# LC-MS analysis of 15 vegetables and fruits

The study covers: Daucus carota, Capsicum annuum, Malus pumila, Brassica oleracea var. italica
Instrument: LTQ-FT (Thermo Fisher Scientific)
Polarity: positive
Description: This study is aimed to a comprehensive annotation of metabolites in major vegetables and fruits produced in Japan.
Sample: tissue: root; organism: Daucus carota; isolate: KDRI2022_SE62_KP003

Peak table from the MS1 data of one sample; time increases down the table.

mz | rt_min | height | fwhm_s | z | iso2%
242.034 | 6.47 | 2.6e3 | 42 | - | -
615.791 | 6.68 | 4.6e3 | 48 | - | -
749.433 | 6.75 | 2.8e3 | 35 | - | -
391.342 | 6.75 | 2.6e3 | 17 | - | -
843.096 | 6.80 | 8.1e3 | 155 | - | -
442.061 | 6.80 | 3.3e3 | 38 | - | -
1122.349 | 6.80 | 3.1e3 | 48 | - | -
217.180 | 6.80 | 2.3e3 | 54 | - | -
677.019 | 6.91 | 1.3e4 | 130 | - | -
287.221 | 6.96 | 1.3e4 | 245 | - | -
319.284 | 6.96 | 6.7e3 | 232 | - | -
235.169 | 6.96 | 4.5e3 | 125 | - | -
204.967 | 6.96 | 2.8e3 | 21 | - | -
381.086 | 7.02 | 3.8e3 | 28 | - | -
350.326 | 7.08 | 4.6e3 | 221 | - | -
613.969 | 7.22 | 8.6e3 | 28 | - | -
279.158 | 7.22 | 4.2e3 | 63 | - | -
217.999 | 7.22 | 2.1e3 | 17 | - | -
304.247 | 7.27 | 6.2e3 | 208 | - | -
364.341 | 7.27 | 2.3e3 | 60 | - | -
273.257 | 7.32 | 3.9e3 | 154 | - | -
304.889 | 7.32 | 1.8e3 | 20 | - | -
331.319 | 7.42 | 2.6e3 | 39 | - | -
670.711 | 7.54 | 3.5e3 | 38 | - | -
364.344 | 7.54 | 2.0e3 | 14 | - | -
437.345 | 7.60 | 6.3e3 | 154 | - | -
176.971 | 7.67 | 2.7e3 | 41 | - | -
333.299 | 7.73 | 8.6e3 | 241 | - | -
378.359 | 7.78 | 3.0e3 | 103 | - | -
959.679 | 7.86 | 4.8e3 | 133 | - | -
336.311 | 7.94 | 3.3e3 | 73 | - | -
217.178 | 7.94 | 1.9e3 | 13 | - | -
283.263 | 8.06 | 3.3e3 | 100 | - | -
847.057 | 8.11 | 4.2e3 | 29 | - | -
364.338 | 8.11 | 1.9e3 | 48 | - | -
271.187 | 8.11 | 1.5e3 | 52 | - | -
324.206 | 8.16 | 3.3e4 | 263 | - | -
378.355 | 8.29 | 3.4e3 | 47 | - | -
303.287 | 8.29 | 1.8e3 | 31 | - | -
613.973 | 8.36 | 8.5e3 | 37 | - | -
